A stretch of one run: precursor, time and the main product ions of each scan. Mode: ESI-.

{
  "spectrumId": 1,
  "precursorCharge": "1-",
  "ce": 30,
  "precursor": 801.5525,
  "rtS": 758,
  "peak_mz": [801.5528, 389.2698, 67.9782, 390.2749, 407.2840, 89.0626],
  "relInt": [100, 82, 15, 9, 5, 4]
}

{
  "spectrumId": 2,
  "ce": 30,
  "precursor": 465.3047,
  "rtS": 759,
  "peak_mz": [96.9601, 84.0091, 401.3087, 68.0120, 85.0123, 362.1346, 68.0081, 89.0244],
  "relInt": [100, 47, 9, 7, 6, 6, 4, 3]
}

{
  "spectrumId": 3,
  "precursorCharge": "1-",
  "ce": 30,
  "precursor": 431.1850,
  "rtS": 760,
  "peak_mz": [431.1827, 385.1770, 355.1682, 61.9884, 64.0422, 246.9147, 174.8788, 54.9571, 57.9722],
  "relInt": [100, 29, 29, 16, 11, 10, 9, 9, 8]
}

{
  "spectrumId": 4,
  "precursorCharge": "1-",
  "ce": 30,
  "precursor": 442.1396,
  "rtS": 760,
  "peak_mz": [61.9884, 68.9993],
  "relInt": [100, 5]
}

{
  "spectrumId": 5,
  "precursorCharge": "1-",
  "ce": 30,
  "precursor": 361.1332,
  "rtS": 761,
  "peak_mz": [361.1332, 345.1016, 277.0384, 208.8915, 245.8099, 150.8981, 91.9529, 201.1514],
  "relInt": [100, 3, 3, 1, 1, 1, 1, 1]
}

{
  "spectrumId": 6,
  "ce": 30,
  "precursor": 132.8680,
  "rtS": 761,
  "peak_mz": [68.3509, 97.4415, 97.4356, 104.3457, 66.8918, 116.4431, 54.6919, 50.8383],
  "relInt": [100, 66, 24, 22, 20, 20, 19, 17]
}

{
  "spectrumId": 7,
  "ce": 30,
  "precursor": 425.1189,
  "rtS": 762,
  "peak_mz": [361.1332, 379.1435, 425.1186, 362.1348, 68.0982, 66.0003, 331.4054],
  "relInt": [100, 15, 14, 12, 10, 4, 4]
}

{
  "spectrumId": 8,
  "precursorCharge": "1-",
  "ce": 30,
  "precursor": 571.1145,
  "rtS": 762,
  "peak_mz": [571.1130, 311.0331, 331.0395, 351.0450, 371.0514, 411.0639, 431.0698, 451.0786, 152.9964, 61.9883, 391.0583, 287.0471, 267.0436, 291.0281, 471.0849, 491.0889, 263.0309, 551.1097, 283.0375, 511.0991, 307.0565, 303.0462, 78.9592, 247.0374, 241.0129, 327.0659, 471.5183, 134.1385, 70.0751, 102.9650],
  "relInt": [100, 54, 46, 45, 44, 41, 40, 28, 27, 27, 25, 21, 19, 17, 17, 11, 10, 10, 10, 8, 8, 8, 7, 7, 7, 5, 5, 5, 4, 4]
}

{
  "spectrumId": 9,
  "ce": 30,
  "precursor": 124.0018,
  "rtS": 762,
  "peak_mz": [70.6379, 70.4562, 97.4412, 93.6033, 83.4331, 51.3082],
  "relInt": [100, 82, 72, 72, 71, 67]
}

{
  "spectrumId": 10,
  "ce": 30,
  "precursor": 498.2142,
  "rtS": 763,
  "peak_mz": [96.9601, 84.0091, 67.9870, 98.9558, 67.9830, 278.3113, 100.9418, 433.3755, 200.1920, 78.0668, 256.0525],
  "relInt": [100, 37, 22, 11, 10, 6, 6, 5, 5, 5, 4]
}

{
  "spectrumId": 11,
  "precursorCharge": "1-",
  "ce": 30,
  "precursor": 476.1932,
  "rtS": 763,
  "peak_mz": [61.9885, 68.0432, 78.9592, 163.0770, 408.2858, 102.0558, 171.0068, 152.9961, 369.7882, 407.0405, 304.8621, 406.6639, 408.2321, 422.9129, 367.7757, 166.1076],
  "relInt": [100, 60, 31, 26, 25, 18, 15, 14, 12, 11, 11, 10, 10, 10, 10, 9]
}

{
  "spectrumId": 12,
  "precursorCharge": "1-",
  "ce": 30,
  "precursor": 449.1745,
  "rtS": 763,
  "peak_mz": [431.3165, 112.9853, 281.2503, 331.2308, 73.0294, 61.9883, 405.3017, 77.0042, 86.9506, 74.8827],
  "relInt": [100, 70, 58, 55, 53, 52, 52, 44, 42, 37]
}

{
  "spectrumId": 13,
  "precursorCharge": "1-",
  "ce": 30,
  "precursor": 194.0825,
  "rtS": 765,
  "peak_mz": [194.0822, 179.0587],
  "relInt": [100, 1]
}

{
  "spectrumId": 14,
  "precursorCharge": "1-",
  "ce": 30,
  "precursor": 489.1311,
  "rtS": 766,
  "peak_mz": [489.1317, 343.0953, 209.0461, 327.0207],
  "relInt": [100, 24, 12, 11]
}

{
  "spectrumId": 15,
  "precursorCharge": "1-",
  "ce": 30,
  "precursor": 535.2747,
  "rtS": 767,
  "peak_mz": [535.2672, 79.9574, 67.8951, 96.9601, 84.0091, 163.0765, 243.0343, 445.2077, 489.1909, 288.0070, 322.9639, 61.9884, 137.0243, 123.8764, 345.9762, 174.0369, 289.1244, 183.8669],
  "relInt": [100, 67, 29, 13, 10, 10, 8, 7, 5, 4, 3, 3, 3, 3, 3, 3, 3, 3]
}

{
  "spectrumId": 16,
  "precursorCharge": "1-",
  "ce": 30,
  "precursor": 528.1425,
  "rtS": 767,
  "peak_mz": [61.9884, 84.0090, 96.9602, 477.2453, 236.1859, 174.9917, 145.1511, 104.0927, 77.9265],
  "relInt": [100, 67, 59, 18, 15, 14, 13, 12, 12]
}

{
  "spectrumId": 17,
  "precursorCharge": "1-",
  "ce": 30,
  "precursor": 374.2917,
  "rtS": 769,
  "peak_mz": [68.0034, 79.9575, 374.2908, 369.8005, 249.1497, 351.0604, 87.0121, 247.7894],
  "relInt": [100, 20, 16, 15, 15, 14, 13, 13]
}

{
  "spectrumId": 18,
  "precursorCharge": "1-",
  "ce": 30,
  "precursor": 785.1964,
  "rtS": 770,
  "peak_mz": [121.0295, 209.0457, 785.1948, 313.0723, 401.0888, 122.0328, 225.0559, 210.0491],
  "relInt": [100, 57, 14, 8, 7, 4, 3, 3]
}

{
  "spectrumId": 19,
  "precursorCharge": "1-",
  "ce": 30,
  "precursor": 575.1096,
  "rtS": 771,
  "peak_mz": [575.1118, 429.0742, 67.8794, 329.0423, 61.9885, 469.0839, 289.0288, 309.0351, 293.9349, 128.1535],
  "relInt": [100, 90, 44, 32, 28, 25, 20, 18, 15, 14]
}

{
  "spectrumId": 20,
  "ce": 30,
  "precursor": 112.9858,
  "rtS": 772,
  "peak_mz": [90.6844, 93.9915, 54.1152, 62.6757, 56.4677, 56.9913],
  "relInt": [100, 87, 83, 77, 75, 72]
}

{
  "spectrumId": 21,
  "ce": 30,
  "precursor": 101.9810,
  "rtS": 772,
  "peak_mz": [92.2716, 51.8669, 62.9000, 73.4011],
  "relInt": [100, 94, 89, 75]
}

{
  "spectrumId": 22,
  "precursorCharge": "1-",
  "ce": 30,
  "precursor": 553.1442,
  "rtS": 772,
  "peak_mz": [553.1432, 387.1000, 485.3266, 329.0599, 79.9573, 61.9883, 407.1084, 269.0382, 96.9602, 170.9760, 56.0558, 65.9199, 57.9429],
  "relInt": [100, 56, 23, 14, 13, 13, 11, 10, 8, 7, 6, 6, 6]
}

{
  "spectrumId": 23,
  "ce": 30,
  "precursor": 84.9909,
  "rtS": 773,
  "peak_mz": [67.8150, 71.9680],
  "relInt": [100, 10]
}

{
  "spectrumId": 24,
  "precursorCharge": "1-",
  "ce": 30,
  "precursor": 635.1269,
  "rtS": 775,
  "peak_mz": [635.1260, 415.0566, 395.0511, 435.0644, 475.0739, 355.0396, 375.0444, 311.0497, 495.0836, 515.0904, 455.0717, 535.0957, 615.1226, 331.0563, 351.0632, 335.0344, 67.8819, 327.0455, 555.1034, 291.0435, 307.0374, 575.1063, 315.0260, 507.8716, 313.2232],
  "relInt": [100, 33, 30, 25, 24, 23, 22, 20, 20, 18, 15, 15, 14, 14, 13, 13, 9, 8, 8, 7, 7, 6, 5, 5, 5]
}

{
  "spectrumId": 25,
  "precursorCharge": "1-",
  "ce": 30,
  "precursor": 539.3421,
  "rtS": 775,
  "peak_mz": [539.3425, 96.9600, 59.9295, 471.3489, 177.0928, 360.2195, 229.2909, 106.0448, 207.1873, 95.8841, 277.2601],
  "relInt": [100, 5, 5, 1, 1, 1, 1, 1, 1, 1, 1]
}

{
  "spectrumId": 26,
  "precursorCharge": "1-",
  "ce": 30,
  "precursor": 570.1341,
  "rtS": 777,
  "peak_mz": [61.9884, 67.8831],
  "relInt": [100, 12]
}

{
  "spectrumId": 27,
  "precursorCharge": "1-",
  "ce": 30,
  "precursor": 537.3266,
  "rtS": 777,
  "peak_mz": [537.3263, 59.7056, 68.3707, 59.7022, 309.2803, 79.9574],
  "relInt": [100, 6, 2, 1, 1, 1]
}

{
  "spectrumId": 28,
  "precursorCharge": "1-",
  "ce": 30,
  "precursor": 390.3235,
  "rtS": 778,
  "peak_mz": [373.2753, 255.2339, 361.3529, 149.8449, 143.9135],
  "relInt": [100, 12, 11, 10, 10]
}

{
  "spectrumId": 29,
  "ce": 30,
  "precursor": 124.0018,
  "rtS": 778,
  "peak_mz": [67.7922, 97.4374, 117.9263, 75.0558, 76.8859, 75.7394, 67.4277],
  "relInt": [100, 41, 11, 10, 9, 8, 8]
}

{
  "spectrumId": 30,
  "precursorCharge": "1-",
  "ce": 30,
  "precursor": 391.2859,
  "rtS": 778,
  "peak_mz": [391.2858, 373.2755],
  "relInt": [100, 1]
}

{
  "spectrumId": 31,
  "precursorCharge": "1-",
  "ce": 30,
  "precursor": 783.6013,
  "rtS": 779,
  "peak_mz": [391.2858, 392.2889, 783.6013],
  "relInt": [100, 13, 6]
}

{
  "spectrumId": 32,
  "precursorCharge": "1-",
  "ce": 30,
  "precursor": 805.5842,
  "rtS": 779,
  "peak_mz": [805.5839, 391.2858, 392.2890, 413.2677, 409.2966],
  "relInt": [100, 72, 10, 6, 6]
}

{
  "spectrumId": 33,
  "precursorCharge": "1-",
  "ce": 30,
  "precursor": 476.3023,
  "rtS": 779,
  "peak_mz": [84.0092, 68.1009, 279.2341, 61.9883],
  "relInt": [100, 5, 5, 3]
}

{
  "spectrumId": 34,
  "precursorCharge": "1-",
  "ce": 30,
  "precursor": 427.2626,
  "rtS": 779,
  "peak_mz": [427.2589, 284.3289, 344.0013, 109.4918, 53.6453],
  "relInt": [100, 24, 21, 20, 19]
}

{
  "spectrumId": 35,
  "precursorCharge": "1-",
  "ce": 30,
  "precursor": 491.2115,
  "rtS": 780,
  "peak_mz": [491.2112, 116.9285, 115.9207, 99.9257, 100.9335, 96.9600, 473.1971, 447.1930, 487.6767, 485.5414, 486.5413, 459.7004, 110.0668, 229.9618],
  "relInt": [100, 31, 12, 8, 4, 2, 2, 2, 1, 1, 1, 1, 1, 1]
}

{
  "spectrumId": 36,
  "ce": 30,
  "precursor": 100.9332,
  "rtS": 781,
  "peak_mz": [68.0303, 97.4361, 97.4424, 52.3666, 86.6475],
  "relInt": [100, 33, 28, 17, 14]
}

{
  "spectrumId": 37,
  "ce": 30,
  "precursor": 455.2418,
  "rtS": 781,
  "peak_mz": [227.2018, 61.9884, 455.2486, 152.9953, 375.2557, 149.0614, 79.9574, 228.2060, 78.9591, 227.0330, 229.0184],
  "relInt": [100, 62, 60, 21, 9, 7, 6, 5, 5, 4, 3]
}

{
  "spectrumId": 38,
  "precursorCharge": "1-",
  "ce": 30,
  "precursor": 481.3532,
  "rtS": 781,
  "peak_mz": [481.3550, 152.9962, 89.0245, 96.9598, 78.9591, 395.2232, 444.8113, 197.0002, 207.7823],
  "relInt": [100, 13, 9, 6, 5, 4, 4, 3, 3]
}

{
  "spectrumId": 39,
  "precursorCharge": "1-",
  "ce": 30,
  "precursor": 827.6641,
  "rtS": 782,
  "peak_mz": [391.2857, 392.2891, 409.2962, 827.6650],
  "relInt": [100, 13, 9, 5]
}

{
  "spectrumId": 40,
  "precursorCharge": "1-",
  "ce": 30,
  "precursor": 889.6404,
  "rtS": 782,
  "peak_mz": [497.2950, 96.9601, 498.2975, 472.1635, 772.5875, 505.5661, 160.0401, 488.7555, 347.2550, 138.0553, 127.1304, 61.9884],
  "relInt": [100, 36, 20, 5, 5, 4, 4, 4, 4, 4, 4, 4]
}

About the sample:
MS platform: Thermo Scientific Q Exactive Plus
Accession: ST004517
